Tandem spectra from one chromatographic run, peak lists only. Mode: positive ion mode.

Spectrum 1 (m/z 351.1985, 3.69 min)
101.948 ... 26 / 105.030 ... 43 / 155.106 ... 26 / 169.068 ... 26 / 181.080 ... 26
188.138 ... 27 / 189.097 ... 30 / 195.101 ... 26 / 215.074 ... 28 / 215.141 ... 28
256.087 ... 31 / 259.163 ... 27 / 349.159 ... 72 / 349.195 ... 100

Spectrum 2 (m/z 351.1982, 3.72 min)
146.071 ... 18 / 159.980 ... 13 / 192.113 ... 16 / 211.130 ... 35 / 212.134 ... 15
215.158 ... 13 / 242.140 ... 14 / 253.095 ... 13 / 283.028 ... 15 / 313.199 ... 19
331.139 ... 13 / 333.208 ... 21 / 349.159 ... 70 / 349.195 ... 100

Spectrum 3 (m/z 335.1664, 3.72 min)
105.031 ... 23 / 105.067 ... 15 / 127.072 ... 15 / 149.058 ... 100 / 150.061 ... 38
152.061 ... 18 / 173.062 ... 16 / 191.078 ... 14 / 207.093 ... 14 / 256.068 ... 16
257.151 ... 15 / 259.160 ... 17 / 273.184 ... 15 / 299.176 ... 15

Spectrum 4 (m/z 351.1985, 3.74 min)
111.079 ... 17 / 125.096 ... 15 / 133.101 ... 15 / 153.091 ... 15 / 172.103 ... 16
205.075 ... 23 / 211.132 ... 27 / 267.067 ... 18 / 289.215 ... 15 / 290.790 ... 16
291.054 ... 15 / 333.140 ... 31 / 349.159 ... 23 / 349.194 ... 100

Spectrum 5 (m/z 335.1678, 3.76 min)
99.078 ... 28 / 105.030 ... 50 / 119.071 ... 26 / 125.061 ... 25 / 149.059 ... 100
150.061 ... 80 / 166.087 ... 26 / 184.094 ... 26 / 224.067 ... 26 / 300.898 ... 26
313.209 ... 28 / 317.141 ... 32 / 333.063 ... 26 / 333.156 ... 26

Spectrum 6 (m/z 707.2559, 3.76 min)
335.182 ... 5 / 365.134 ... 100 / 366.138 ... 28 / 367.137 ... 11 / 367.178 ... 4

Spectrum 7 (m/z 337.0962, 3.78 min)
147.012 ... 13 / 153.090 ... 13 / 171.034 ... 12 / 203.113 ... 13 / 256.081 ... 14
285.146 ... 13 / 290.895 ... 12 / 299.692 ... 14 / 301.150 ... 12 / 316.119 ... 12
317.201 ... 11 / 319.060 ... 11 / 335.124 ... 51 / 335.180 ... 100

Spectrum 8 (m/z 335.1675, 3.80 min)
105.034 ... 39 / 106.035 ... 22 / 149.058 ... 45 / 150.062 ... 100 / 151.061 ... 36
151.099 ... 22 / 165.087 ... 19 / 179.217 ... 19 / 238.095 ... 23 / 256.170 ... 20
290.055 ... 23 / 301.191 ... 25 / 318.211 ... 20 / 333.158 ... 56

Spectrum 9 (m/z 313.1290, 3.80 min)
105.032 ... 38 / 106.033 ... 10 / 149.058 ... 100 / 150.062 ... 18 / 177.086 ... 20
211.067 ... 12 / 237.086 ... 7 / 253.087 ... 18 / 253.119 ... 14 / 275.202 ... 7
293.212 ... 9 / 295.134 ... 13 / 295.188 ... 7 / 296.134 ... 7

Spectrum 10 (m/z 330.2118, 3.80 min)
91.054 ... 5 / 101.868 ... 4 / 105.031 ... 23 / 149.058 ... 100 / 150.061 ... 17
171.098 ... 5 / 209.115 ... 25 / 210.116 ... 10 / 259.160 ... 4 / 277.180 ... 4
295.125 ... 5 / 295.186 ... 21 / 313.195 ... 5 / 319.180 ... 5

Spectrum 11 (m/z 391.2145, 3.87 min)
111.080 ... 9 / 149.022 ... 10 / 157.086 ... 7 / 171.101 ... 7 / 213.112 ... 23
217.139 ... 24 / 231.121 ... 22 / 245.136 ... 14 / 251.044 ... 9 / 355.209 ... 33
356.214 ... 8 / 373.219 ... 100 / 374.219 ... 22 / 389.194 ... 7

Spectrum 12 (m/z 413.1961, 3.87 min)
94.044 ... 50 / 125.099 ... 58 / 127.007 ... 52 / 141.021 ... 52 / 143.104 ... 52
157.121 ... 65 / 193.137 ... 52 / 197.061 ... 54 / 197.122 ... 60 / 283.038 ... 54
329.679 ... 52 / 347.031 ... 62 / 351.138 ... 69 / 411.156 ... 100

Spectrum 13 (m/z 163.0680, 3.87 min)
91.049 ... 4 / 105.032 ... 100 / 106.035 ... 13 / 113.962 ... 5 / 130.077 ... 4
131.045 ... 4 / 132.069 ... 5 / 137.052 ... 5 / 148.016 ... 6 / 150.965 ... 4

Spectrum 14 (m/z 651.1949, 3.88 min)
261.109 ... 10 / 337.102 ... 100 / 338.106 ... 17 / 411.156 ... 5

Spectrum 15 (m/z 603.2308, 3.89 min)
261.107 ... 16 / 365.133 ... 100 / 366.134 ... 25

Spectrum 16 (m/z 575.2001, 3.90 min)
261.107 ... 33 / 262.109 ... 5 / 335.185 ... 10 / 337.103 ... 100 / 338.106 ... 22
365.133 ... 11 / 366.136 ... 4

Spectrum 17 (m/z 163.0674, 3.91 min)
92.059 ... 6 / 98.961 ... 6 / 105.032 ... 100 / 106.035 ... 34 / 120.938 ... 7
121.106 ... 6 / 124.990 ... 6 / 125.981 ... 10 / 131.047 ... 6 / 135.039 ... 7
137.055 ... 7 / 137.094 ... 8 / 147.043 ... 14 / 149.975 ... 5

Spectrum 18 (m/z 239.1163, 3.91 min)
105.032 ... 48 / 106.036 ... 6 / 107.092 ... 6 / 163.074 ... 100 / 164.079 ... 14
190.071 ... 5 / 206.070 ... 4 / 213.075 ... 5 / 213.102 ... 4 / 221.113 ... 4

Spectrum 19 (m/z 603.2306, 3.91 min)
119.010 ... 8 / 143.087 ... 9 / 149.061 ... 9 / 215.144 ... 8 / 247.028 ... 9
259.093 ... 10 / 261.105 ... 30 / 265.154 ... 9 / 337.098 ... 8 / 339.085 ... 9
365.133 ... 100 / 366.135 ... 31 / 367.139 ... 8 / 388.170 ... 9

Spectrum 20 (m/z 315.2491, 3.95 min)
105.033 ... 37 / 109.062 ... 5 / 120.086 ... 5 / 120.992 ... 5 / 149.057 ... 100
150.060 ... 18 / 177.086 ... 12 / 178.088 ... 5 / 212.198 ... 20 / 213.206 ... 6
251.069 ... 5 / 278.179 ... 6 / 279.144 ... 5 / 313.159 ... 21

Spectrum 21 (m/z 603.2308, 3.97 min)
261.107 ... 15 / 365.133 ... 100 / 366.137 ... 23 / 367.141 ... 5

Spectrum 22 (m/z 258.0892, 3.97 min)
105.031 ... 52 / 106.035 ... 4 / 163.073 ... 100 / 164.076 ... 17 / 197.010 ... 5
239.126 ... 39 / 240.129 ... 12

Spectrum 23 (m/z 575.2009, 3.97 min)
160.988 ... 5 / 179.001 ... 4 / 261.107 ... 33 / 262.108 ... 6 / 267.158 ... 4
337.101 ... 100 / 338.104 ... 25 / 339.112 ... 6 / 340.066 ... 9 / 358.082 ... 8

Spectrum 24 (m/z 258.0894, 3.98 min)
105.032 ... 40 / 106.035 ... 5 / 163.073 ... 100 / 164.077 ... 21 / 239.126 ... 35
240.129 ... 10

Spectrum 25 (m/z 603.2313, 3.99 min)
261.107 ... 22 / 365.134 ... 100 / 366.137 ... 23 / 367.142 ... 5

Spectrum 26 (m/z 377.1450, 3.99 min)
105.033 ... 15 / 160.989 ... 6 / 164.980 ... 6 / 179.003 ... 4 / 197.012 ... 7
215.020 ... 10 / 249.095 ... 5 / 258.099 ... 100 / 259.105 ... 10 / 277.073 ... 7
295.086 ... 9 / 313.091 ... 9 / 357.228 ... 4 / 375.215 ... 5

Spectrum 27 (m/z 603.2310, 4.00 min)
261.106 ... 25 / 365.134 ... 100 / 366.136 ... 29 / 367.135 ... 5

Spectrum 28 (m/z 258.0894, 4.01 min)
105.032 ... 25 / 106.031 ... 5 / 117.087 ... 4 / 163.073 ... 100 / 164.075 ... 8
239.128 ... 43 / 240.130 ... 6

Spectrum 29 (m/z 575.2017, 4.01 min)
160.987 ... 4 / 178.998 ... 5 / 218.049 ... 5 / 261.107 ... 36 / 262.111 ... 14
320.983 ... 4 / 337.103 ... 100 / 337.194 ... 6 / 337.229 ... 4 / 338.107 ... 25
365.135 ... 17 / 366.139 ... 6

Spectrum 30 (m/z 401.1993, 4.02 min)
105.035 ... 44 / 111.077 ... 59 / 125.093 ... 60 / 141.012 ... 36 / 163.072 ... 79
163.108 ... 36 / 213.111 ... 100 / 227.126 ... 73 / 255.171 ... 36 / 307.188 ... 48
365.226 ... 45 / 367.208 ... 41 / 383.202 ... 36 / 399.300 ... 57

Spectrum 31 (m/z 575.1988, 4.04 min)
160.991 ... 4 / 261.107 ... 42 / 262.110 ... 6 / 337.103 ... 100 / 338.104 ... 20
339.103 ... 4 / 340.064 ... 5 / 358.081 ... 6

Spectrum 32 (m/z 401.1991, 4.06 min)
125.096 ... 71 / 129.088 ... 35 / 157.083 ... 73 / 163.073 ... 58 / 171.100 ... 34
189.110 ... 51 / 201.123 ... 28 / 213.109 ... 56 / 215.014 ... 32 / 227.126 ... 100
365.238 ... 28 / 384.198 ... 38 / 399.227 ... 28 / 399.300 ... 50

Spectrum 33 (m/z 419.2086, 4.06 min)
157.083 ... 7 / 171.099 ... 8 / 189.107 ... 8 / 213.110 ... 48 / 227.125 ... 59
228.126 ... 10 / 231.120 ... 41 / 232.119 ... 7 / 245.135 ... 47 / 246.141 ... 8
383.202 ... 38 / 387.229 ... 10 / 401.215 ... 100 / 402.218 ... 15

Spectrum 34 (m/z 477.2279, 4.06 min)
105.032 ... 39 / 106.035 ... 10 / 117.088 ... 21 / 163.073 ... 100 / 164.078 ... 13
239.126 ... 91 / 240.131 ... 16 / 245.133 ... 4

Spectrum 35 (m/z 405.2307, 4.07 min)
125.093 ... 13 / 167.107 ... 11 / 171.099 ... 33 / 189.109 ... 26 / 217.141 ... 49
218.144 ... 12 / 227.126 ... 25 / 245.135 ... 80 / 246.139 ... 24 / 369.226 ... 32
370.233 ... 15 / 387.234 ... 100 / 388.236 ... 13 / 389.246 ... 14

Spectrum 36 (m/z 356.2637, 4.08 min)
91.051 ... 60 / 105.031 ... 86 / 118.097 ... 58 / 122.086 ... 70 / 123.117 ... 100
147.048 ... 60 / 163.074 ... 65 / 195.106 ... 70 / 212.177 ... 63 / 220.980 ... 58
263.170 ... 63 / 276.156 ... 54 / 305.130 ... 60 / 305.179 ... 56

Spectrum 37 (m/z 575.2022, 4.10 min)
158.107 ... 5 / 227.128 ... 5 / 238.153 ... 6 / 261.107 ... 47 / 262.108 ... 6
337.102 ... 100 / 337.190 ... 6 / 338.102 ... 32 / 339.114 ... 6 / 365.136 ... 20
366.129 ... 10 / 369.211 ... 5 / 428.223 ... 5 / 471.216 ... 5

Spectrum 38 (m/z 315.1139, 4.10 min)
105.032 ... 23 / 121.099 ... 4 / 139.111 ... 8 / 149.057 ... 100 / 149.129 ... 5
150.061 ... 15 / 155.104 ... 4 / 177.090 ... 10 / 178.095 ... 5 / 223.060 ... 4
272.114 ... 5 / 277.215 ... 8 / 304.145 ... 4 / 313.164 ... 10

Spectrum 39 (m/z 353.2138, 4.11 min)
151.107 ... 26 / 152.103 ... 25 / 157.104 ... 23 / 163.065 ... 24 / 177.153 ... 22
191.087 ... 25 / 193.134 ... 26 / 195.099 ... 23 / 249.142 ... 23 / 292.817 ... 24
297.147 ... 23 / 311.189 ... 25 / 351.172 ... 33 / 351.209 ... 100

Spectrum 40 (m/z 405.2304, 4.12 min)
107.084 ... 5 / 125.096 ... 5 / 171.098 ... 13 / 189.112 ... 7 / 217.141 ... 20
227.126 ... 16 / 245.136 ... 33 / 246.140 ... 6 / 369.223 ... 24 / 370.226 ... 8
387.235 ... 100 / 388.239 ... 21

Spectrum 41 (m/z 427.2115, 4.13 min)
105.068 ... 41 / 127.110 ... 30 / 145.118 ... 26 / 153.021 ... 28 / 230.089 ... 26
231.116 ... 27 / 258.051 ... 27 / 310.131 ... 28 / 386.110 ... 37 / 393.211 ... 33
399.102 ... 35 / 421.086 ... 27 / 425.210 ... 100 / 425.287 ... 34

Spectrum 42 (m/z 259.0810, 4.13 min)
106.036 ... 34 / 108.057 ... 44 / 131.111 ... 35 / 133.069 ... 44 / 135.111 ... 35
163.075 ... 47 / 164.077 ... 88 / 181.120 ... 32 / 199.166 ... 87 / 200.174 ... 62
207.136 ... 41 / 224.172 ... 37 / 233.984 ... 34 / 257.241 ... 100

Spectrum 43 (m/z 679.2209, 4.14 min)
167.105 ... 5 / 232.096 ... 4 / 337.102 ... 64 / 338.107 ... 17 / 339.224 ... 4
350.201 ... 4 / 365.134 ... 100 / 366.136 ... 46 / 367.137 ... 9 / 441.494 ... 5

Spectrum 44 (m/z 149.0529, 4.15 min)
105.032 ... 100 / 106.035 ... 59 / 107.082 ... 22 / 133.921 ... 18 / 137.052 ... 26

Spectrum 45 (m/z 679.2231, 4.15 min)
234.136 ... 4 / 261.104 ... 7 / 337.101 ... 59 / 338.104 ... 17 / 339.106 ... 6
354.231 ... 4 / 363.180 ... 6 / 365.133 ... 100 / 366.139 ... 34 / 367.139 ... 8
375.214 ... 4 / 518.286 ... 4 / 526.187 ... 5 / 677.349 ... 4

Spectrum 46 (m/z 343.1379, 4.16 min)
105.032 ... 41 / 106.037 ... 5 / 149.057 ... 5 / 163.074 ... 100 / 164.076 ... 13
291.195 ... 6

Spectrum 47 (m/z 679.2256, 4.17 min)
337.103 ... 49 / 338.104 ... 10 / 365.133 ... 100 / 366.137 ... 24 / 367.137 ... 4

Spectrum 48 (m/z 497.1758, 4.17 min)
128.959 ... 12 / 177.086 ... 14 / 183.135 ... 10 / 193.048 ... 10 / 202.051 ... 10
213.044 ... 10 / 241.874 ... 14 / 259.090 ... 10 / 261.107 ... 100 / 262.107 ... 18
290.105 ... 10 / 385.242 ... 11 / 437.171 ... 15 / 471.488 ... 12

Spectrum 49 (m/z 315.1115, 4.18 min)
105.033 ... 59 / 106.030 ... 9 / 122.971 ... 6 / 149.058 ... 100 / 150.061 ... 14
150.999 ... 7 / 153.053 ... 11 / 155.106 ... 6 / 177.089 ... 39 / 183.106 ... 10
217.040 ... 7 / 304.242 ... 7 / 305.144 ... 7 / 313.161 ... 21

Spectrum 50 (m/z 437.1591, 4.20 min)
99.042 ... 13 / 105.071 ... 8 / 161.098 ... 8 / 162.059 ... 8 / 171.069 ... 10
201.107 ... 11 / 295.151 ... 14 / 317.130 ... 23 / 318.134 ... 16 / 377.155 ... 100
378.161 ... 17 / 401.215 ... 25 / 435.227 ... 20 / 435.266 ... 33

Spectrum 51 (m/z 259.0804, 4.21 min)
97.099 ... 41 / 107.045 ... 41 / 115.070 ... 39 / 119.095 ... 38 / 134.882 ... 39
138.062 ... 41 / 139.103 ... 43 / 141.090 ... 38 / 145.121 ... 39 / 149.126 ... 41
150.128 ... 41 / 164.082 ... 46 / 237.081 ... 39 / 257.244 ... 100

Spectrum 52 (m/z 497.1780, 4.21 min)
175.095 ... 11 / 207.030 ... 11 / 210.154 ... 10 / 219.107 ... 10 / 259.090 ... 55
260.094 ... 15 / 261.108 ... 100 / 262.112 ... 12 / 275.117 ... 11 / 337.108 ... 17
355.178 ... 11 / 357.173 ... 15 / 495.206 ... 11 / 495.257 ... 18

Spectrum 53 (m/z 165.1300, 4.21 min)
93.071 ... 9 / 104.937 ... 7 / 105.032 ... 100 / 106.034 ... 13 / 110.972 ... 8
120.082 ... 9 / 121.060 ... 8 / 124.970 ... 8 / 138.018 ... 7 / 138.126 ... 15
139.125 ... 7 / 147.030 ... 7 / 148.060 ... 8 / 163.074 ... 71

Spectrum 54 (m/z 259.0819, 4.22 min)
101.041 ... 62 / 105.034 ... 54 / 106.033 ... 62 / 117.090 ... 54 / 149.129 ... 54
163.073 ... 100 / 164.075 ... 54 / 165.077 ... 56 / 181.158 ... 64 / 205.116 ... 69
209.144 ... 56 / 211.057 ... 56 / 246.098 ... 56 / 257.246 ... 72

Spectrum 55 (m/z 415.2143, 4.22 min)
105.032 ... 18 / 125.096 ... 28 / 171.100 ... 35 / 189.110 ... 37 / 199.148 ... 19
209.115 ... 21 / 227.126 ... 100 / 259.098 ... 25 / 261.110 ... 25 / 324.154 ... 18
397.218 ... 20 / 397.919 ... 20 / 399.237 ... 22 / 401.212 ... 20

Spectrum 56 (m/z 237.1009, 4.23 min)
97.062 ... 13 / 105.031 ... 27 / 109.103 ... 8 / 115.074 ... 22 / 123.043 ... 8
144.040 ... 9 / 147.077 ... 8 / 148.959 ... 8 / 163.074 ... 100 / 164.076 ... 13
171.093 ... 8 / 177.085 ... 11 / 211.864 ... 8 / 221.069 ... 8

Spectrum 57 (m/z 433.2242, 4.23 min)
125.094 ... 5 / 171.098 ... 7 / 189.112 ... 7 / 227.125 ... 46 / 228.129 ... 10
235.127 ... 5 / 245.136 ... 100 / 246.139 ... 15 / 397.222 ... 26 / 398.221 ... 10
415.230 ... 45 / 416.236 ... 9

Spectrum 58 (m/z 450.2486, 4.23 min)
125.095 ... 24 / 171.012 ... 5 / 227.124 ... 57 / 228.128 ... 8 / 239.122 ... 5
245.137 ... 100 / 246.140 ... 18 / 340.121 ... 6 / 397.223 ... 28 / 398.221 ... 5
415.230 ... 64 / 416.233 ... 10 / 417.239 ... 6 / 447.226 ... 6

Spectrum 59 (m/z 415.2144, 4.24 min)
97.101 ... 47 / 109.103 ... 75 / 171.098 ... 84 / 177.055 ... 47 / 189.112 ... 53
213.111 ... 89 / 261.105 ... 100 / 264.132 ... 47 / 271.154 ... 56 / 289.236 ... 55
312.137 ... 47 / 322.153 ... 55 / 379.242 ... 49 / 397.219 ... 87

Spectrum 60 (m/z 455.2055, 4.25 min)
114.104 ... 67 / 140.005 ... 52 / 145.097 ... 69 / 149.058 ... 55 / 153.014 ... 52
229.095 ... 60 / 261.113 ... 57 / 267.124 ... 98 / 299.117 ... 69 / 321.126 ... 55
330.127 ... 60 / 435.196 ... 100 / 452.232 ... 57 / 453.207 ... 86

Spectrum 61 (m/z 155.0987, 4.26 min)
91.053 ... 4 / 93.066 ... 4 / 95.026 ... 5 / 95.045 ... 8 / 95.084 ... 17
109.060 ... 9 / 109.100 ... 100 / 110.101 ... 17 / 119.079 ... 4 / 131.977 ... 4
137.093 ... 36 / 144.062 ... 4 / 150.997 ... 4

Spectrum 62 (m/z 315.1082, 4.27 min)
105.032 ... 25 / 115.000 ... 4 / 126.061 ... 5 / 149.058 ... 100 / 150.063 ... 6
151.065 ... 5 / 177.089 ... 16 / 178.093 ... 4 / 189.122 ... 5 / 227.059 ... 4
242.205 ... 4 / 243.054 ... 5 / 281.171 ... 8 / 313.155 ... 25

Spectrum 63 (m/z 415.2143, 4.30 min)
97.099 ... 12 / 107.087 ... 15 / 125.094 ... 39 / 153.090 ... 12 / 171.100 ... 59
189.110 ... 30 / 227.125 ... 100 / 235.137 ... 17 / 245.141 ... 9 / 261.111 ... 16
262.107 ... 9 / 361.229 ... 10 / 397.219 ... 48 / 401.213 ... 14

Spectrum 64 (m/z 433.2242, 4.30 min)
107.082 ... 5 / 125.092 ... 5 / 171.099 ... 11 / 189.110 ... 7 / 227.126 ... 100
228.130 ... 11 / 245.136 ... 61 / 246.139 ... 7 / 397.220 ... 24 / 398.227 ... 8
415.230 ... 94 / 416.234 ... 29 / 417.237 ... 4

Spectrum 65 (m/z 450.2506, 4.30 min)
126.103 ... 5 / 127.074 ... 6 / 189.109 ... 8 / 227.128 ... 56 / 228.131 ... 6
245.136 ... 49 / 246.138 ... 10 / 249.142 ... 8 / 397.219 ... 27 / 398.222 ... 9
415.230 ... 100 / 416.235 ... 24 / 417.234 ... 9 / 450.257 ... 8

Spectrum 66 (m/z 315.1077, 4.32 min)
105.033 ... 33 / 114.017 ... 5 / 149.058 ... 100 / 150.061 ... 10 / 177.088 ... 20
178.090 ... 4 / 246.079 ... 4 / 249.220 ... 4 / 313.163 ... 5

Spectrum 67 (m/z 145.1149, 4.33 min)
97.101 ... 12 / 99.080 ... 14 / 103.075 ... 100 / 105.034 ... 15 / 115.075 ... 39
116.079 ... 16 / 117.090 ... 22 / 118.093 ... 12 / 120.019 ... 14 / 120.086 ... 13
121.082 ... 14 / 130.088 ... 12

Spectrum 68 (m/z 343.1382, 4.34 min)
105.032 ... 51 / 106.034 ... 8 / 163.073 ... 100 / 164.077 ... 14 / 175.145 ... 6
211.129 ... 5 / 263.193 ... 5 / 293.211 ... 10 / 311.228 ... 5 / 327.074 ... 4

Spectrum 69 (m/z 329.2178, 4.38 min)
105.033 ... 31 / 123.077 ... 10 / 149.058 ... 100 / 150.067 ... 15 / 193.082 ... 13
276.203 ... 13 / 277.213 ... 13 / 291.190 ... 11 / 293.212 ... 14 / 295.228 ... 22
311.126 ... 10 / 311.186 ... 12 / 311.216 ... 15 / 327.075 ... 16

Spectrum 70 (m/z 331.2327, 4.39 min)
105.032 ... 35 / 120.086 ... 7 / 125.095 ... 8 / 143.098 ... 9 / 149.057 ... 100
150.062 ... 13 / 165.127 ... 8 / 193.120 ... 14 / 211.129 ... 26 / 277.211 ... 9
278.218 ... 10 / 293.209 ... 8 / 295.224 ... 14 / 296.224 ... 7

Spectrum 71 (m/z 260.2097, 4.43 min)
106.083 ... 100 / 120.051 ... 13 / 129.065 ... 15 / 137.129 ... 11 / 165.082 ... 13
186.128 ... 11 / 197.178 ... 14 / 199.140 ... 13 / 199.168 ... 49 / 200.177 ... 24
210.114 ... 15 / 237.096 ... 12 / 242.202 ... 14 / 258.255 ... 16

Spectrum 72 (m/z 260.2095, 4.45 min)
88.078 ... 5 / 95.094 ... 6 / 99.084 ... 7 / 103.051 ... 6 / 106.084 ... 100
107.089 ... 5 / 181.088 ... 5 / 188.174 ... 6 / 192.047 ... 7 / 199.166 ... 32
200.087 ... 5 / 200.171 ... 5 / 242.066 ... 6 / 242.209 ... 20

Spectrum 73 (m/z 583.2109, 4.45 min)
107.051 ... 54 / 128.060 ... 50 / 155.084 ... 70 / 161.093 ... 52 / 201.126 ... 61
267.149 ... 54 / 285.130 ... 54 / 293.209 ... 76 / 413.189 ... 59 / 433.924 ... 63
524.233 ... 87 / 581.275 ... 57 / 581.347 ... 100 / 581.378 ... 80

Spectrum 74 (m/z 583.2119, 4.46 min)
114.100 ... 50 / 128.060 ... 52 / 129.074 ... 60 / 143.090 ... 52 / 196.135 ... 52
223.776 ... 60 / 338.099 ... 83 / 343.160 ... 60 / 365.137 ... 100 / 367.167 ... 58
418.093 ... 58 / 523.208 ... 52 / 575.540 ... 62 / 580.343 ... 56

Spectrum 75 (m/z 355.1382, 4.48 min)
103.051 ... 14 / 105.032 ... 16 / 107.046 ... 16 / 137.062 ... 13 / 197.114 ... 14
199.072 ... 14 / 211.072 ... 47 / 212.079 ... 19 / 253.088 ... 20 / 253.118 ... 26
295.129 ... 100 / 296.135 ... 18 / 353.195 ... 20 / 353.226 ... 33

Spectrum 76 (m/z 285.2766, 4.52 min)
97.064 ... 12 / 103.075 ... 7 / 109.101 ... 11 / 115.077 ... 14 / 157.081 ... 8
163.153 ... 7 / 178.173 ... 8 / 179.071 ... 7 / 225.141 ... 8 / 240.229 ... 100
241.234 ... 41 / 247.238 ... 10 / 265.206 ... 8 / 283.148 ... 9

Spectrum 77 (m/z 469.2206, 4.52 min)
122.077 ... 41 / 125.095 ... 43 / 129.056 ... 39 / 167.078 ... 39 / 252.047 ... 44
261.108 ... 100 / 262.116 ... 48 / 272.009 ... 44 / 277.205 ... 54 / 285.159 ... 46
293.164 ... 44 / 326.097 ... 48 / 395.199 ... 44 / 467.254 ... 49

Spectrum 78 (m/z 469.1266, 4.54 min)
101.057 ... 49 / 103.075 ... 44 / 105.032 ... 42 / 109.098 ... 49 / 131.084 ... 56
139.078 ... 49 / 153.071 ... 47 / 181.000 ... 45 / 261.107 ... 93 / 271.090 ... 45
295.060 ... 51 / 466.247 ... 62 / 467.070 ... 44 / 467.263 ... 100

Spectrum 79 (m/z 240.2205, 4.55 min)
95.082 ... 19 / 99.042 ... 12 / 105.032 ... 100 / 106.028 ... 14 / 109.097 ... 20
123.048 ... 12 / 139.005 ... 12 / 163.074 ... 90 / 165.126 ... 14 / 183.197 ... 15
187.063 ... 12 / 203.144 ... 13 / 221.115 ... 15 / 237.100 ... 13

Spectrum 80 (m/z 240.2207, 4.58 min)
100.074 ... 7 / 105.031 ... 34 / 109.100 ... 7 / 110.102 ... 7 / 123.113 ... 7
129.088 ... 7 / 163.073 ... 100 / 164.074 ... 7 / 165.079 ... 8 / 183.174 ... 20
217.127 ... 8 / 220.215 ... 7 / 230.122 ... 6 / 238.144 ... 6

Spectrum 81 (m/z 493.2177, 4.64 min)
101.056 ... 8 / 183.098 ... 13 / 201.110 ... 27 / 265.115 ... 8 / 273.168 ... 100
274.171 ... 13 / 293.168 ... 8 / 344.048 ... 8 / 383.680 ... 9 / 401.212 ... 40
402.219 ... 14 / 403.220 ... 18 / 473.271 ... 28 / 474.275 ... 11

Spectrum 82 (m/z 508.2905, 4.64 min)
101.057 ... 25 / 111.041 ... 16 / 201.110 ... 53 / 273.168 ... 100 / 274.171 ... 19
401.213 ... 95 / 402.218 ... 16 / 406.175 ... 12 / 473.271 ... 93 / 474.270 ... 16
475.275 ... 31 / 491.288 ... 14 / 492.283 ... 12 / 505.309 ... 16

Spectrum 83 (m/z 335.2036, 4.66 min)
105.033 ... 23 / 106.037 ... 39 / 149.056 ... 100 / 150.060 ... 50 / 151.070 ... 22
183.138 ... 24 / 191.144 ... 23 / 201.100 ... 24 / 209.118 ... 25 / 277.221 ... 24
279.229 ... 26 / 280.188 ... 33 / 301.177 ... 23 / 314.160 ... 24

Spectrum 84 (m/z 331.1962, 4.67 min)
105.032 ... 16 / 125.095 ... 9 / 143.105 ... 5 / 149.059 ... 100 / 150.061 ... 14
155.105 ... 5 / 171.100 ... 36 / 172.105 ... 6 / 189.111 ... 21 / 279.188 ... 7
295.225 ... 8 / 296.227 ... 5 / 313.195 ... 7

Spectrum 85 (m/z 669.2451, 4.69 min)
129.071 ... 100 / 154.078 ... 60 / 163.071 ... 60 / 167.109 ... 60 / 225.081 ... 98
263.147 ... 72 / 285.186 ... 63 / 364.133 ... 63 / 365.137 ... 95 / 368.139 ... 65
442.221 ... 65 / 467.220 ... 60 / 469.242 ... 95 / 494.142 ... 60

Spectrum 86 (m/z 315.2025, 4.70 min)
105.032 ... 33 / 139.075 ... 5 / 141.086 ... 7 / 149.058 ... 100 / 150.062 ... 17
171.106 ... 5 / 177.088 ... 12 / 183.098 ... 6 / 227.059 ... 8 / 237.139 ... 5
291.167 ... 5 / 298.268 ... 5 / 313.161 ... 8 / 313.206 ... 5

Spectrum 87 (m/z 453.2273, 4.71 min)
109.066 ... 59 / 125.094 ... 63 / 149.055 ... 59 / 153.129 ... 61 / 179.071 ... 66
189.109 ... 63 / 217.152 ... 80 / 223.140 ... 59 / 227.127 ... 83 / 251.176 ... 66
265.144 ... 100 / 351.225 ... 63 / 451.191 ... 73 / 451.261 ... 68

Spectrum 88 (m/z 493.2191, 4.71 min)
114.061 ... 48 / 119.088 ... 46 / 125.096 ... 50 / 159.124 ... 52 / 165.095 ... 48
174.089 ... 48 / 187.109 ... 100 / 209.147 ... 54 / 267.028 ... 63 / 314.061 ... 50
317.219 ... 46 / 369.177 ... 52 / 437.193 ... 50 / 491.292 ... 65

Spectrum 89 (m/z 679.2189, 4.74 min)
133.083 ... 5 / 288.251 ... 4 / 337.101 ... 42 / 338.106 ... 12 / 339.117 ... 10
365.133 ... 100 / 366.135 ... 24 / 367.143 ... 5

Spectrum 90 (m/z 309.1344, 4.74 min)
131.048 ... 64 / 137.058 ... 54 / 162.065 ... 68 / 163.072 ... 53 / 185.095 ... 48
191.106 ... 40 / 201.095 ... 42 / 216.110 ... 60 / 249.126 ... 50 / 267.101 ... 80
277.120 ... 100 / 289.177 ... 41 / 291.193 ... 50 / 307.185 ... 49

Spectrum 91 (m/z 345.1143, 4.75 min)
105.032 ... 44 / 157.124 ... 4 / 163.074 ... 100 / 164.077 ... 6 / 165.079 ... 5
240.229 ... 17 / 298.272 ... 4 / 307.183 ... 4

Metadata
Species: Homo sapiens
Mass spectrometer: maXis
Run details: material: skin swab
Project: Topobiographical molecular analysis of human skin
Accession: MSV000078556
